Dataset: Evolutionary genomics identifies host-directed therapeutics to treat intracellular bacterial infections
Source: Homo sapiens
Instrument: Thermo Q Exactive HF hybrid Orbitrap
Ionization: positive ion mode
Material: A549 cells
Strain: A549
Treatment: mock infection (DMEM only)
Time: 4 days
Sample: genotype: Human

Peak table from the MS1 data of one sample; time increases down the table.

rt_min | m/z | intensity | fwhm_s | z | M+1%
2.17 | 77.0390 | 2.9e5 | 3 | - | -
2.19 | 134.0811 | 6.9e5 | 19 | - | -
2.22 | 80.0495 | 1.7e6 | 34 | - | -
2.22 | 83.0604 | 1.4e6 | 6 | - | -
2.22 | 350.0102 | 9.1e5 | 20 | - | -
2.23 | 100.0757 | 2.6e6 | 5 | - | -
2.23 | 70.0652 | 2.9e5 | 12 | - | -
2.24 | 110.5219 | 5.2e5 | 10 | - | -
2.24 | 116.0706 | 8.2e5 | 88 | - | -
2.24 | 324.9884 | 2.3e5 | 13 | - | -
2.25 | 116.1434 | 5.1e5 | 33 | - | -
2.25 | 64.0159 | 3.1e5 | 35 | - | -
2.25 | 281.0953 | 2.9e5 | 7 | - | -
2.25 | 142.9617 | 2.5e5 | 2 | - | -
2.26 | 328.0411 | 6.2e5 | 31 | - | -
2.27 | 176.0647 | 2.5e5 | 6 | - | -
2.28 | 235.0911 | 1.3e6 | 29 | - | -
2.28 | 316.2117 | 6.2e5 | 8 | 1 | 17
2.28 | 272.1853 | 3.7e5 | 12 | - | -
2.28 | 196.1803 | 3.0e5 | 19 | - | -
2.28 | 355.0634 | 2.5e5 | 18 | - | -
2.28 | 176.0829 | 3.3e5 | 13 | - | -
2.29 | 182.9943 | 2.4e5 | 10 | - | -
2.29 | 206.1021 | 2.3e5 | 10 | - | -
2.30 | 77.0390 | 3.0e5 | 3 | - | -
2.31 | 322.9913 | 5.7e5 | 35 | - | -
2.31 | 214.1006 | 4.0e5 | 3 | - | -
2.31 | 176.0811 | 2.8e5 | 10 | - | -
2.33 | 113.9637 | 2.0e6 | 3 | 1 | 3
2.33 | 102.0549 | 1.0e6 | 1 | - | -
2.33 | 100.0757 | 2.8e6 | 7 | - | -
2.33 | 110.5219 | 4.7e5 | 9 | - | -
2.33 | 176.0658 | 3.5e5 | 15 | - | -
2.34 | 214.1017 | 4.1e5 | 3 | - | -
2.34 | 177.0732 | 2.6e5 | 11 | - | -
2.37 | 142.1339 | 2.8e6 | 7 | 1 | 9
2.37 | 97.9688 | 1.7e6 | 35 | 1 | 3
2.37 | 328.9152 | 1.6e6 | 20 | 1 | 11
2.37 | 176.0649 | 3.8e5 | 11 | - | -
2.37 | 182.9751 | 3.2e5 | 6 | - | -
2.38 | 100.0759 | 2.6e6 | 2 | - | -
2.39 | 113.9637 | 2.1e6 | 29 | - | -
2.39 | 318.8864 | 4.3e5 | 22 | - | -
2.39 | 305.8992 | 3.6e5 | 17 | - | -
2.39 | 330.9156 | 3.3e5 | 17 | - | -
2.39 | 198.1765 | 3.0e5 | 20 | - | -
2.39 | 182.9755 | 2.9e5 | 8 | - | -
2.39 | 196.1590 | 2.7e5 | 29 | - | -
2.40 | 98.5121 | 2.5e6 | 13 | - | -
2.41 | 130.0685 | 3.7e5 | 16 | - | -
2.42 | 214.1015 | 4.0e5 | 2 | - | -
2.43 | 182.9815 | 5.1e5 | 3 | - | -
2.44 | 77.0390 | 3.0e5 | 2 | - | -
2.44 | 95.0855 | 2.6e5 | 28 | - | -
2.44 | 214.0800 | 3.9e5 | 3 | - | -
2.46 | 321.0691 | 5.9e5 | 16 | 1 | 16
2.46 | 182.9766 | 2.4e5 | 19 | - | -
2.48 | 144.1383 | 7.3e5 | 23 | 1 | 13
2.48 | 142.9620 | 3.1e5 | 17 | - | -
2.48 | 110.5218 | 3.3e5 | 8 | - | -
2.48 | 196.1802 | 3.0e5 | 17 | - | -
2.51 | 77.0391 | 3.2e5 | 5 | - | -
2.52 | 214.0800 | 5.3e5 | 2 | - | -
2.52 | 214.1011 | 4.9e5 | 15 | - | -
2.52 | 136.1121 | 3.1e5 | 9 | - | -
2.53 | 84.0808 | 9.3e5 | 18 | - | -
2.53 | 140.9958 | 6.6e5 | 25 | - | -
2.53 | 190.0531 | 5.7e5 | 20 | - | -
2.53 | 425.9729 | 2.7e5 | 15 | - | -
2.54 | 61.0398 | 2.0e6 | 3 | - | -
2.56 | 102.0550 | 2.4e6 | 2 | - | -
2.56 | 131.1624 | 7.5e5 | 12 | - | -
2.56 | 174.1851 | 4.3e5 | 14 | - | -
2.56 | 273.0202 | 3.3e5 | 24 | - | -
2.56 | 158.0811 | 3.0e5 | 8 | - | -
2.58 | 102.0550 | 2.6e6 | 3 | - | -
2.58 | 147.0474 | 5.4e5 | 5 | - | -
2.58 | 214.0991 | 3.9e5 | 7 | - | -
2.58 | 176.0911 | 2.5e5 | 7 | - | -
2.59 | 77.0390 | 2.9e5 | 3 | - | -
2.59 | 233.1114 | 3.6e5 | 9 | - | -
2.61 | 80.0495 | 1.5e6 | 5 | - | -
2.61 | 84.0808 | 8.4e5 | 3 | - | -
2.61 | 187.1439 | 2.8e5 | 13 | - | -
2.62 | 83.0604 | 1.3e6 | 6 | - | -
2.63 | 299.1006 | 3.8e5 | 9 | - | -
2.64 | 102.0550 | 2.3e6 | 4 | - | -
2.65 | 214.0799 | 3.4e5 | 6 | - | -
2.65 | 77.0390 | 3.0e5 | 4 | - | -
2.65 | 80.0495 | 1.5e6 | 15 | - | -
2.65 | 177.0733 | 4.0e5 | 16 | - | -
2.65 | 265.9699 | 3.0e5 | 35 | - | -
2.66 | 189.1597 | 2.4e5 | 7 | - | -
2.68 | 77.0390 | 3.3e5 | 5 | - | -
2.70 | 86.0964 | 1.3e6 | 9 | - | -
2.70 | 271.0197 | 8.1e5 | 37 | 1 | 10
2.70 | 100.0757 | 2.6e6 | 11 | - | -
2.72 | 214.1015 | 5.5e5 | 6 | - | -
2.72 | 233.1115 | 3.2e5 | 4 | - | -
2.74 | 114.0550 | 4.3e5 | 11 | - | -
2.74 | 160.9644 | 7.1e5 | 17 | - | -
2.74 | 125.1073 | 4.8e5 | 41 | - | -
2.75 | 83.0604 | 1.3e6 | 5 | - | -
2.75 | 112.0179 | 2.8e5 | 26 | - | -
2.77 | 201.9909 | 2.7e6 | 17 | - | -
2.77 | 159.0474 | 1.5e6 | 23 | - | -
2.77 | 191.9620 | 8.9e5 | 17 | - | -
2.77 | 176.0648 | 6.1e5 | 19 | - | -
2.77 | 132.0656 | 4.6e5 | 8 | - | -
2.77 | 64.0159 | 3.1e5 | 9 | - | -
2.77 | 232.9885 | 2.4e5 | 5 | - | -
2.77 | 100.0757 | 2.4e6 | 6 | - | -
2.77 | 193.9589 | 3.2e5 | 15 | - | -
2.77 | 233.1113 | 3.1e5 | 3 | - | -
2.79 | 83.0604 | 1.2e6 | 4 | - | -
2.79 | 130.0685 | 5.5e5 | 29 | - | -
2.79 | 335.1474 | 3.0e5 | 8 | - | -
2.80 | 138.9953 | 2.5e6 | 26 | - | -
2.80 | 338.1784 | 4.8e5 | 10 | - | -
2.80 | 90.0550 | 3.0e5 | 32 | - | -
2.80 | 340.0749 | 2.5e5 | 11 | - | -
2.80 | 183.9848 | 2.4e5 | 3 | - | -
2.81 | 310.1472 | 7.5e5 | 7 | - | -
2.81 | 336.1434 | 4.1e5 | 8 | - | -
2.81 | 309.1509 | 3.6e5 | 7 | - | -
2.81 | 210.1144 | 2.8e5 | 7 | - | -
2.81 | 337.1823 | 2.4e5 | 10 | - | -
2.81 | 214.0993 | 3.8e5 | 13 | - | -
2.83 | 87.0263 | 8.1e5 | 19 | - | -
2.83 | 414.0826 | 5.1e5 | 13 | 1 | 19
2.83 | 372.0899 | 2.6e5 | 9 | - | -
2.84 | 233.1107 | 3.2e5 | 14 | - | -
2.84 | 77.0390 | 2.6e5 | 7 | - | -
2.85 | 84.0808 | 8.8e5 | 8 | - | -
2.85 | 214.1014 | 4.2e5 | 14 | - | -
2.87 | 83.0604 | 1.5e6 | 3 | - | -
2.87 | 331.0633 | 1.2e6 | 11 | 1 | 18
2.87 | 177.0732 | 4.2e5 | 2 | - | -
2.87 | 110.0649 | 1.5e6 | 11 | 1 | 12
2.87 | 423.1055 | 7.6e5 | 10 | 1 | 24
2.87 | 196.1595 | 2.9e5 | 9 | - | -
2.88 | 132.1019 | 1.9e6 | 4 | - | -
2.88 | 60.0446 | 1.1e6 | 9 | - | -
2.89 | 321.0691 | 1.0e6 | 12 | 1 | 15
2.89 | 425.9726 | 2.7e5 | 16 | - | -
2.90 | 245.1859 | 4.7e5 | 16 | - | -
2.90 | 123.0965 | 2.8e5 | 11 | - | -
2.90 | 83.0604 | 1.2e6 | 3 | - | -
2.90 | 138.0913 | 8.2e5 | 12 | - | -
2.90 | 140.9958 | 4.6e5 | 8 | - | -
2.90 | 236.0529 | 3.4e5 | 14 | - | -
2.90 | 177.0733 | 3.0e5 | 5 | - | -
2.91 | 114.0913 | 1.4e6 | 17 | - | -
2.91 | 280.0425 | 7.2e5 | 15 | - | -
2.91 | 316.0192 | 3.3e5 | 14 | - | -
2.91 | 186.1002 | 3.3e5 | 10 | - | -
2.94 | 100.0757 | 2.6e6 | 10 | - | -
2.94 | 102.1309 | 2.7e5 | 4 | - | -
2.96 | 100.0757 | 2.6e6 | 5 | - | -
2.96 | 146.1539 | 7.9e5 | 17 | 1 | 11
2.97 | 72.0808 | 7.8e5 | 96 | - | -
2.99 | 214.0800 | 4.5e5 | 5 | - | -
2.99 | 77.0390 | 2.7e5 | 4 | - | -
2.99 | 139.9878 | 1.2e6 | 29 | - | -
2.99 | 196.1589 | 2.8e5 | 91 | - | -
2.99 | 192.0689 | 2.7e5 | 11 | - | -
3.00 | 103.1311 | 1.6e6 | 12 | - | -
3.01 | 83.0604 | 1.3e6 | 4 | - | -
3.01 | 196.1802 | 2.8e5 | 26 | - | -
3.01 | 84.0444 | 2.4e5 | 8 | - | -
3.03 | 140.9958 | 4.4e5 | 39 | - | -
3.04 | 328.0410 | 3.4e5 | 14 | - | -
3.05 | 100.0757 | 2.8e6 | 5 | - | -
3.06 | 83.0604 | 2.1e6 | 3 | 1 | 7
3.06 | 84.0444 | 3.7e5 | 25 | - | -
3.08 | 83.0604 | 2.2e6 | 2 | 1 | 7
3.09 | 214.0995 | 4.6e5 | 7 | - | -
3.09 | 60.0446 | 1.0e6 | 5 | - | -
3.09 | 130.0321 | 4.5e5 | 20 | - | -
3.10 | 83.0604 | 2.0e6 | 4 | - | -
3.12 | 306.9599 | 5.4e5 | 18 | - | -
3.12 | 270.9832 | 4.6e5 | 22 | - | -
3.12 | 316.9888 | 3.1e5 | 13 | - | -
3.12 | 229.1547 | 2.6e5 | 8 | - | -
3.14 | 275.9622 | 2.7e5 | 19 | - | -
3.14 | 100.0757 | 2.6e6 | 5 | - | -
3.15 | 214.0800 | 4.6e5 | 10 | - | -
3.15 | 77.0390 | 3.2e5 | 9 | - | -
3.17 | 214.0737 | 2.3e5 | 14 | - | -
3.18 | 80.0496 | 1.4e6 | 3 | - | -
3.19 | 251.1389 | 3.3e5 | 9 | - | -
3.20 | 214.1015 | 5.5e5 | 17 | - | -
3.25 | 100.0757 | 2.7e6 | 10 | - | -
3.25 | 114.1277 | 4.1e5 | 21 | - | -
3.26 | 80.0495 | 1.5e6 | 4 | - | -
3.26 | 156.1383 | 6.3e5 | 8 | - | -
3.26 | 174.1489 | 4.2e5 | 6 | - | -
3.29 | 310.0137 | 5.8e5 | 15 | 1 | 13
3.29 | 246.1141 | 3.7e5 | 11 | - | -
3.30 | 84.0808 | 8.2e5 | 10 | - | -
3.31 | 77.0390 | 3.1e5 | 4 | - | -
3.32 | 220.1077 | 2.7e5 | 7 | - | -
3.33 | 315.0635 | 1.3e6 | 13 | 1 | 13
3.34 | 493.1476 | 3.8e5 | 9 | 1 | 21
3.34 | 214.0990 | 4.2e5 | 4 | - | -
3.34 | 220.1277 | 3.2e5 | 11 | - | -
3.35 | 83.0604 | 1.5e6 | 9 | - | -
3.36 | 98.5120 | 8.5e5 | 2 | - | -
3.37 | 242.0997 | 2.3e6 | 13 | 1 | 12
3.37 | 184.0966 | 3.1e5 | 13 | - | -
3.39 | 196.1797 | 2.5e5 | 20 | - | -
3.39 | 247.0746 | 1.3e6 | 15 | 1 | 13
3.39 | 114.0913 | 1.2e6 | 14 | - | -
3.39 | 202.1073 | 7.5e5 | 13 | - | -
3.39 | 148.0426 | 4.3e5 | 14 | - | -
3.41 | 100.0757 | 2.7e6 | 15 | - | -
3.41 | 318.1351 | 3.2e5 | 7 | - | -
3.43 | 231.1701 | 9.0e5 | 10 | 1 | 15
3.44 | 100.0393 | 2.6e5 | 14 | - | -
3.45 | 169.9772 | 4.6e5 | 14 | - | -
3.46 | 229.0116 | 4.2e5 | 17 | - | -
3.47 | 186.1125 | 3.0e5 | 17 | - | -
3.48 | 214.0799 | 5.5e5 | 10 | - | -
3.48 | 125.1073 | 2.7e5 | 34 | - | -
3.49 | 214.1051 | 3.1e5 | 10 | - | -
3.50 | 214.1011 | 4.2e5 | 10 | - | -
3.50 | 77.0390 | 3.4e5 | 8 | - | -
3.50 | 139.0502 | 2.7e6 | 12 | - | -
3.50 | 136.0618 | 1.3e6 | 8 | - | -
3.50 | 116.0706 | 1.2e6 | 21 | - | -
3.50 | 114.0914 | 1.2e6 | 8 | - | -
3.50 | 300.2895 | 1.0e6 | 22 | 1 | 22
3.50 | 120.0808 | 5.5e5 | 8 | - | -
3.50 | 196.1802 | 2.8e5 | 52 | - | -
3.50 | 152.0706 | 2.4e5 | 26 | - | -
3.52 | 282.1195 | 3.8e5 | 16 | - | -
3.52 | 331.9148 | 4.3e5 | 17 | - | -
3.56 | 162.0760 | 9.7e5 | 94 | - | -
3.56 | 72.0444 | 2.7e5 | 96 | - | -
3.57 | 83.0604 | 1.3e6 | 4 | - | -
3.58 | 77.0390 | 2.8e5 | 4 | - | -
3.59 | 114.0913 | 1.1e6 | 5 | - | -
3.59 | 204.0865 | 3.7e5 | 20 | - | -
3.59 | 103.9556 | 2.3e5 | 7 | - | -
3.59 | 170.0811 | 2.6e6 | 26 | 1 | 9
3.59 | 250.1284 | 6.8e5 | 21 | - | -
3.60 | 208.1541 | 2.8e5 | 30 | - | -
3.61 | 100.0757 | 2.6e6 | 5 | - | -
3.62 | 196.1611 | 2.5e5 | 12 | - | -
3.65 | 338.3415 | 7.4e5 | 68 | - | -
3.65 | 328.0040 | 2.8e5 | 25 | - | -
3.67 | 83.0604 | 1.2e6 | 4 | - | -
3.67 | 219.0797 | 9.3e5 | 32 | 1 | 11
3.68 | 119.1260 | 7.3e5 | 3 | - | -
3.68 | 263.1421 | 2.4e5 | 10 | - | -
3.69 | 77.0390 | 3.2e5 | 8 | - | -
3.72 | 234.0624 | 1.5e6 | 14 | - | -
3.72 | 215.0483 | 4.2e5 | 12 | - | -
3.72 | 83.0604 | 1.3e6 | 3 | 1 | 6
3.72 | 322.9548 | 2.7e5 | 13 | - | -
3.74 | 405.0048 | 3.3e5 | 12 | - | -
3.75 | 363.9813 | 3.6e5 | 15 | 1 | 22
3.76 | 100.0757 | 2.6e6 | 9 | - | -
3.76 | 86.0964 | 1.7e6 | 14 | 1 | 7
3.76 | 114.0913 | 1.2e6 | 10 | - | -
3.76 | 144.0655 | 8.2e5 | 14 | - | -
3.76 | 103.9556 | 2.3e5 | 68 | - | -
3.76 | 680.4798 | 2.3e5 | 16 | - | -
3.77 | 235.0547 | 9.4e5 | 13 | - | -
3.77 | 77.0390 | 2.5e5 | 5 | - | -
3.78 | 213.9791 | 1.2e6 | 20 | - | -
3.78 | 214.0799 | 5.0e5 | 8 | - | -
3.79 | 116.0706 | 1.1e6 | 19 | - | -
3.81 | 255.0061 | 2.1e6 | 19 | 1 | 9
3.81 | 204.0979 | 3.9e5 | 15 | - | -
3.81 | 158.0811 | 6.3e5 | 11 | 1 | 9
3.81 | 211.1328 | 5.4e5 | 167 | - | -
3.81 | 123.0916 | 4.1e5 | 12 | - | -
3.81 | 235.2378 | 2.4e5 | 2 | - | -
3.83 | 136.0618 | 1.3e6 | 12 | - | -
3.83 | 60.0446 | 1.1e6 | 61 | - | -
3.84 | 114.0914 | 1.2e6 | 5 | - | -
3.85 | 231.9902 | 2.7e5 | 21 | - | -
3.88 | 100.0757 | 2.8e6 | 6 | - | -
3.88 | 194.1539 | 2.5e6 | 339 | - | -
3.89 | 141.9586 | 2.8e6 | 4 | - | -
3.89 | 136.0757 | 3.0e5 | 8 | - | -
3.91 | 102.1277 | 2.9e6 | 6 | - | -
3.93 | 77.0390 | 2.5e5 | 2 | - | -
3.94 | 196.1611 | 2.6e5 | 15 | - | -
3.95 | 83.0604 | 1.4e6 | 6 | - | -
3.96 | 64.0159 | 3.5e5 | 61 | - | -
3.96 | 77.0390 | 2.8e5 | 5 | - | -
3.98 | 84.0808 | 8.7e5 | 29 | - | -
3.98 | 237.1233 | 3.5e5 | 8 | - | -
4.01 | 100.0757 | 2.8e6 | 7 | 1 | 7
4.01 | 136.0618 | 1.3e6 | 18 | - | -
4.01 | 114.0913 | 1.2e6 | 3 | - | -
4.01 | 402.2121 | 8.4e5 | 10 | 1 | 27
4.02 | 80.0495 | 1.6e6 | 37 | - | -
4.02 | 83.0604 | 1.4e6 | 6 | - | -
4.02 | 135.1015 | 6.4e5 | 50 | - | -
4.03 | 214.1012 | 4.8e5 | 40 | - | -
4.03 | 77.0390 | 3.6e5 | 4 | - | -
4.05 | 141.9586 | 2.7e6 | 2 | - | -
4.05 | 162.0583 | 9.7e5 | 31 | - | -
4.06 | 80.0495 | 1.5e6 | 22 | - | -
4.06 | 196.1611 | 2.5e5 | 5 | - | -
4.08 | 206.0673 | 4.4e5 | 32 | - | -
4.08 | 70.0652 | 3.8e5 | 38 | - | -
4.10 | 116.0706 | 1.0e6 | 16 | - | -
4.11 | 100.0757 | 2.6e6 | 8 | - | -
4.12 | 83.0604 | 1.3e6 | 3 | - | -
4.12 | 114.0913 | 1.1e6 | 5 | - | -
4.12 | 88.0757 | 7.9e5 | 30 | - | -
4.12 | 198.0872 | 6.6e5 | 12 | 1 | 12
4.13 | 228.1958 | 4.3e5 | 82 | - | -
4.13 | 537.5352 | 2.5e5 | 79 | - | -
4.14 | 198.1764 | 3.0e5 | 99 | - | -
4.14 | 214.0800 | 5.2e5 | 9 | - | -
4.16 | 114.0913 | 1.2e6 | 4 | - | -
4.17 | 214.1017 | 6.0e5 | 10 | - | -
4.17 | 196.1609 | 2.7e5 | 13 | - | -
4.18 | 122.0964 | 5.6e5 | 162 | - | -
4.21 | 77.0391 | 3.8e5 | 17 | - | -
4.21 | 214.1052 | 2.4e5 | 17 | - | -
4.23 | 114.0913 | 1.1e6 | 3 | - | -
4.23 | 198.1765 | 2.6e5 | 31 | - | -
4.23 | 100.0757 | 2.7e6 | 4 | - | -
4.25 | 110.0200 | 1.2e6 | 8 | - | -
4.25 | 114.0914 | 1.1e6 | 4 | - | -
4.27 | 137.0458 | 4.3e5 | 40 | - | -
4.28 | 60.0446 | 1.1e6 | 24 | - | -
4.30 | 83.0604 | 1.3e6 | 13 | - | -
4.32 | 116.0706 | 1.1e6 | 7 | - | -
4.32 | 182.9816 | 2.5e5 | 3 | - | -
4.35 | 100.0757 | 2.7e6 | 5 | - | -
4.35 | 196.0968 | 4.9e5 | 8 | - | -
4.35 | 214.1017 | 5.0e5 | 3 | - | -
4.35 | 95.0491 | 2.7e5 | 57 | - | -
4.36 | 74.0944 | 4.1e5 | 3 | - | -
4.37 | 139.9878 | 8.0e5 | 57 | - | -
4.38 | 100.0757 | 2.6e6 | 6 | - | -
4.38 | 92.0369 | 2.5e5 | 17 | - | -
4.38 | 60.0639 | 4.1e5 | 16 | - | -
4.39 | 77.0390 | 3.2e5 | 3 | - | -
4.40 | 196.1801 | 2.6e5 | 9 | - | -
4.40 | 146.0270 | 1.9e6 | 24 | - | -
4.40 | 84.0808 | 1.1e6 | 11 | - | -
4.42 | 216.9057 | 1.1e6 | 14 | 1 | 10
4.42 | 259.9302 | 3.9e5 | 13 | - | -
4.42 | 257.9322 | 3.5e5 | 13 | - | -
4.42 | 74.0977 | 9.2e5 | 3 | 1 | 10
4.42 | 235.1109 | 5.4e5 | 6 | - | -
4.43 | 84.0808 | 1.4e6 | 3 | - | -
4.43 | 214.0847 | 1.1e6 | 8 | - | -
4.45 | 83.0604 | 1.5e6 | 3 | - | -
4.45 | 152.0706 | 6.2e5 | 16 | 1 | 9
4.45 | 196.1611 | 2.5e5 | 6 | - | -
4.46 | 104.1070 | 2.9e5 | 7 | - | -
4.47 | 100.0757 | 2.7e6 | 5 | - | -
4.48 | 172.0968 | 3.3e5 | 12 | - | -
4.49 | 80.0495 | 1.0e6 | 2 | - | -
4.49 | 786.6002 | 6.9e5 | 14 | 1 | 59
4.49 | 744.5893 | 3.1e5 | 9 | - | -
4.49 | 788.6150 | 5.4e5 | 13 | 1 | 50
4.49 | 214.1016 | 4.3e5 | 4 | - | -
4.51 | 747.6082 | 3.3e5 | 13 | - | -
4.52 | 758.5691 | 1.1e6 | 8 | - | -
4.52 | 405.2706 | 2.3e5 | 4 | - | -
4.52 | 355.0632 | 2.7e5 | 5 | - | -
4.53 | 100.0757 | 2.6e6 | 5 | - | -
4.53 | 84.0808 | 1.6e6 | 7 | - | -
4.53 | 97.0760 | 1.1e6 | 4 | - | -
4.53 | 201.1233 | 2.7e5 | 8 | - | -
4.54 | 139.9878 | 9.3e5 | 30 | - | -
4.54 | 718.5737 | 8.2e5 | 11 | 1 | 41
4.54 | 746.6049 | 6.8e5 | 13 | - | -
4.54 | 759.5726 | 6.2e5 | 7 | - | -
4.54 | 720.5883 | 4.6e5 | 9 | 1 | 44
4.54 | 196.1801 | 2.4e5 | 7 | - | -
4.54 | 141.0658 | 2.3e5 | 44 | - | -
4.54 | 83.0604 | 1.6e6 | 5 | - | -
4.55 | 84.0808 | 1.6e6 | 2 | - | -
4.56 | 301.1951 | 8.1e5 | 6 | 1 | 12
4.56 | 730.5376 | 4.8e5 | 8 | 1 | 47
4.56 | 343.2953 | 3.9e5 | 10 | - | -
4.59 | 704.5255 | 3.7e5 | 7 | 1 | 49
4.60 | 75.0998 | 2.8e6 | 18 | - | -
4.60 | 217.1545 | 1.9e6 | 5 | 1 | 12
4.60 | 74.0989 | 4.7e5 | 5 | - | -
4.61 | 233.0589 | 2.7e6 | 13 | 1 | 9
4.61 | 181.9882 | 1.3e6 | 57 | - | -
4.61 | 61.0398 | 1.2e6 | 17 | - | -
4.61 | 706.5379 | 1.0e6 | 5 | 1 | 38
4.61 | 74.1080 | 2.6e5 | 8 | - | -
4.61 | 84.0808 | 2.1e6 | 5 | - | -
4.61 | 114.0913 | 1.2e6 | 5 | - | -
4.61 | 199.9752 | 2.3e5 | 19 | - | -
4.63 | 214.1013 | 5.0e5 | 3 | - | -
